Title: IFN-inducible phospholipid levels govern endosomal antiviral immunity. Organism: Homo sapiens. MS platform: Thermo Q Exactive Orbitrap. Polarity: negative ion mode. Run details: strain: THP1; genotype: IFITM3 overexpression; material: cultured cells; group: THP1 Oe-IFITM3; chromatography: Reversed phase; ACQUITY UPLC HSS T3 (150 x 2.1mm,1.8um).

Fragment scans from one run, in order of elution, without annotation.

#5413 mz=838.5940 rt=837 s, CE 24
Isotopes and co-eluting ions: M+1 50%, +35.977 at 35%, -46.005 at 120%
73.9207/7%
92.0744/7%
94.0022/8%
103.8878/7%
255.2334/100%
257.2296/9%
281.2478/14%
301.2184/81%
302.2209/13%
303.2345/32%
329.2484/40%
366.1315/9%
466.3315/9%
492.3480/9%
494.3640/10%
530.3699/9%
778.5858/56%
779.5807/29%

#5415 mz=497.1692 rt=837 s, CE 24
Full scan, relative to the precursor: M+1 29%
50.9023/19%
92.0718/51%
92.0773/49%
118.9994/24%
292.8853/27%
295.2636/25%
346.6925/25%
403.2702/26%
425.6812/28%
454.5483/30%
462.5540/26%
497.1686/100%

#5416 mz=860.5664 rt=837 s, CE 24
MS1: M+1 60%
60.0315/9%
61.9871/23%
84.9026/11%
92.0717/16%
92.0769/13%
127.0004/100%
156.9154/10%
253.2205/12%
279.2335/19%
281.2506/18%
306.6724/11%
323.1654/10%
329.2502/17%
356.0859/10%
373.0613/11%
373.7939/12%
471.3686/12%
552.2515/11%

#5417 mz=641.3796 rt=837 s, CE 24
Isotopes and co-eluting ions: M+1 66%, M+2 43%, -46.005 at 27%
67.0744/32%
92.0729/100%
92.0782/60%
137.8551/36%
277.1377/41%
279.0951/39%

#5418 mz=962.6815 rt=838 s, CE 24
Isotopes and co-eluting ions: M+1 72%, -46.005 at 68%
92.0714/100%
131.0908/41%
202.9876/79%
271.0453/43%
482.8811/45%
522.2731/44%
580.7682/46%
585.5001/58%
809.4943/47%
823.6257/50%
916.6901/60%
917.6769/69%

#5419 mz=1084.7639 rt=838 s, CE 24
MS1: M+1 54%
82.0916/8%
280.9493/10%
297.1534/18%
325.1846/100%
326.1890/16%
339.2021/18%
473.1343/12%
621.8083/12%
1005.9292/12%

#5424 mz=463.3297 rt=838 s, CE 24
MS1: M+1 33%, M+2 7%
59.0126/100%
61.9870/33%
92.0732/23%
92.0784/7%
258.9070/7%
329.6695/7%

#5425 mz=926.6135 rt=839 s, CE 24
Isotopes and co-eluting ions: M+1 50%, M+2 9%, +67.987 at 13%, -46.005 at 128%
92.0735/33%
112.9842/11%
127.0006/8%
141.0161/100%
194.0274/6%
281.2512/8%
577.4984/8%

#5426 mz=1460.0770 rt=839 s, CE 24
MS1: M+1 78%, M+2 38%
253.2177/18%
255.2330/12%
279.2337/33%
280.2374/5%
281.2184/4%
281.2494/100%
282.2527/7%
283.2635/7%
305.2510/6%
478.2990/5%
698.5129/9%
716.5264/31%
717.5320/7%
742.5444/33%
743.5375/11%
1071.1875/4%

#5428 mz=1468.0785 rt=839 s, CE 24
255.2336/15%
277.2174/16%
279.2346/33%
281.2493/100%
301.2191/10%
305.2494/50%
331.2636/13%
437.4876/9%
471.4964/10%
512.3992/10%
568.6830/10%
724.5280/36%
725.5345/13%
742.5350/26%
750.5413/16%
812.9130/10%
817.5607/11%
1161.0176/11%

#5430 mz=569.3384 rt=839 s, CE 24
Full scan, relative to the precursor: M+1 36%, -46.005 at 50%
50.4700/35%
60.4338/40%
77.3917/44%
78.6060/38%
78.6569/44%
79.6306/39%
86.6166/40%
94.2794/38%
391.2348/100%

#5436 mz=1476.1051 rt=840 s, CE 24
253.2177/40%
255.2335/28%
279.2339/11%
281.2494/100%
282.2536/9%
283.2641/12%
452.2777/5%
716.5263/58%
717.5300/15%
742.5408/13%
743.5510/5%

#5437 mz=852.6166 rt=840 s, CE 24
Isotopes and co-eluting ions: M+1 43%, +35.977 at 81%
61.9870/65%
62.0833/9%
83.0238/15%
92.0748/18%
111.8862/12%
174.1669/16%
255.2338/100%
281.2497/34%
283.2641/15%
301.2183/56%
303.2332/52%
304.2353/20%
313.8445/14%
315.9176/13%
329.2494/76%
460.0459/13%
580.9431/13%
778.5859/61%
779.5954/14%
793.6183/51%
836.6549/15%

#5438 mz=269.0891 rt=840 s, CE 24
53.9863/6%
54.0674/7%
59.0125/100%
70.0264/8%
92.0748/13%
209.0675/10%
236.0954/10%
266.9065/8%

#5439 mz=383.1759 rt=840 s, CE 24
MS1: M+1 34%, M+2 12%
55.9008/6%
59.0126/100%
68.9831/7%
70.0128/7%
92.0728/20%
166.7961/10%
199.7649/8%
218.2085/10%
295.1532/9%
323.1545/24%
381.3741/54%

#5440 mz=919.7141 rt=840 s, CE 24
92.0719/37%
92.0773/44%
94.0817/17%
115.9196/52%
127.0006/43%
158.9749/75%
281.2499/48%
440.2854/22%
569.3654/22%
741.6177/100%
742.6151/36%
874.7083/30%

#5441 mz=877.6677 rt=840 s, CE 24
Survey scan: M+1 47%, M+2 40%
61.9869/44%
116.9273/100%
116.9713/40%
118.9684/15%
172.8243/16%
180.1622/15%
268.9202/15%
279.2337/22%
281.2504/44%
304.1874/16%
327.2332/34%
329.2493/27%
699.5556/24%
804.6013/34%

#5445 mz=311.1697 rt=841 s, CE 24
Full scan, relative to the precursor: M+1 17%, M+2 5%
183.0118/1%
311.1696/100%

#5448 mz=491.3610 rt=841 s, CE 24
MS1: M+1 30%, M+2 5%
54.0527/37%
68.9155/48%
73.9962/45%
92.0724/100%
92.0771/62%
302.3298/52%
344.0476/58%
383.9224/55%
415.3817/49%

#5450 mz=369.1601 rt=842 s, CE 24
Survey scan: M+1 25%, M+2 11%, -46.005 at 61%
61.9869/53%
92.0708/42%
92.0770/100%
95.9946/24%

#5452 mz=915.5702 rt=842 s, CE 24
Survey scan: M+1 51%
63.8900/8%
83.0238/14%
127.0004/100%
128.0034/18%
128.9589/23%
129.9750/54%
281.2500/13%
351.3696/11%
531.7284/11%

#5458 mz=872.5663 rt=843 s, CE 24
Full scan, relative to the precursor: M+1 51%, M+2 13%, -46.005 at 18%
61.9871/12%
112.9846/100%
127.0003/9%
279.2332/19%
281.2491/11%
305.2494/5%
307.2641/6%
796.5819/4%

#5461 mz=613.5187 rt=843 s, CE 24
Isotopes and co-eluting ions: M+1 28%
61.9870/100%
89.0235/8%
92.0772/16%
224.0696/10%
232.8932/13%
336.0284/10%
495.9959/10%

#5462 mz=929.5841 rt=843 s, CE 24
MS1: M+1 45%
92.0712/43%
92.0770/47%
120.8427/22%
141.0161/94%
142.9746/65%
143.9906/100%
281.2497/46%
304.7568/23%
522.2873/23%
728.6741/28%
799.0298/29%

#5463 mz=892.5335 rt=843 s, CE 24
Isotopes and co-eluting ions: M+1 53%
126.9093/28%
275.2316/31%
279.2338/100%
281.2493/91%
444.0926/46%
514.9851/45%
525.4639/38%
641.3821/39%
742.5367/89%

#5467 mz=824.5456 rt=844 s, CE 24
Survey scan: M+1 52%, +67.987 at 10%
61.9870/100%
279.2339/73%
280.2366/8%
281.2496/79%
282.2522/15%
283.2648/23%
742.5387/25%
743.5370/12%

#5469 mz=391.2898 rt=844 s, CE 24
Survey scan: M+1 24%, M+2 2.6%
59.0125/100%

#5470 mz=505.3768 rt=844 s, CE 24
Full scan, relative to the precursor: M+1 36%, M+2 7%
59.0126/100%
445.3561/6%
459.3284/8%

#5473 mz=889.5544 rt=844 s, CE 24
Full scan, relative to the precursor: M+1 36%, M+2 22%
61.9872/67%
67.0858/6%
102.9557/19%
116.9282/9%
127.0003/100%
128.0038/12%
128.9587/28%
129.9747/51%
139.8240/7%
171.0040/8%
226.0652/8%
237.8228/9%
281.2492/23%

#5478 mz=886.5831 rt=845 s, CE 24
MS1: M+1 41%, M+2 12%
61.9870/4%
127.0004/100%

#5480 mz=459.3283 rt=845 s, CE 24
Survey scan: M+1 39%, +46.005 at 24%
51.0374/5%
79.8901/4%
92.0744/12%
119.9033/4%
185.9875/4%
213.8293/5%
226.0870/4%
287.8503/5%
459.3281/100%

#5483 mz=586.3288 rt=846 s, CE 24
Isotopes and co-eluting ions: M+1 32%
61.9870/100%
92.0743/21%
117.0059/10%
255.2341/14%
342.3669/12%
406.8025/12%

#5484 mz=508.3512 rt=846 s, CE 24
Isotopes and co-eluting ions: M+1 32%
56.9168/13%
59.0125/100%
61.9870/94%
92.0712/29%
92.0775/44%
102.0052/16%
110.9303/14%
346.7767/15%
358.3543/18%
464.1560/16%

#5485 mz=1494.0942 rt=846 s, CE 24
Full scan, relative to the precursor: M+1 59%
279.2346/100%
281.2493/59%
283.2651/51%
301.2171/40%
303.2339/80%
327.2331/20%
331.2655/45%
356.1324/24%
436.2880/19%
699.5143/21%
742.5389/46%
743.5425/28%
750.5385/58%
868.5778/21%
1050.4640/29%

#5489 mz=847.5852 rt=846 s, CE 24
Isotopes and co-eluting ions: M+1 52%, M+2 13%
59.0124/4%
61.9871/100%
112.9844/4%
253.2181/6%
279.2337/17%
280.2367/11%
281.2495/38%
282.2525/24%
283.2622/8%
771.5768/10%
772.5797/9%

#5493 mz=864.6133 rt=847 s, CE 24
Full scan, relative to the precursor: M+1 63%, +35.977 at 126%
61.9869/29%
102.9557/43%
107.1248/21%
108.1325/22%
281.2496/100%
283.2434/29%
327.2349/66%
329.2498/69%
408.1859/22%
518.5967/22%
804.5899/69%
805.5911/43%
819.5757/36%

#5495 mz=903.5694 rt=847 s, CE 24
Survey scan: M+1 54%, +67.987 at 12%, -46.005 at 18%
95.9018/20%
112.9848/29%
116.9275/77%
116.9718/42%
141.0159/51%
142.9745/59%
143.9910/100%
255.2329/27%
281.2495/62%
452.6516/20%

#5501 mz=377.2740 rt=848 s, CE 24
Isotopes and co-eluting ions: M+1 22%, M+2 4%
52.9646/33%
92.0730/100%
92.0781/48%
167.1926/47%
172.8111/48%
303.9695/54%

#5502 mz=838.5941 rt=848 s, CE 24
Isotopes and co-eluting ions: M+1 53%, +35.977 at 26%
60.9550/13%
61.9870/27%
92.0755/14%
255.2336/100%
256.2374/15%
258.8141/14%
301.2177/60%
303.2338/99%
329.2494/41%
508.5731/14%
778.5901/68%
779.5778/30%
784.1605/13%
786.9171/14%

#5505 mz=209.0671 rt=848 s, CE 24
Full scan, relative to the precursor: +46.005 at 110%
61.9870/14%
76.9687/32%
92.0726/18%
92.0775/10%
107.9249/13%
119.9616/16%
147.9400/10%
177.8599/11%
191.0567/19%
207.0127/13%
209.0668/100%
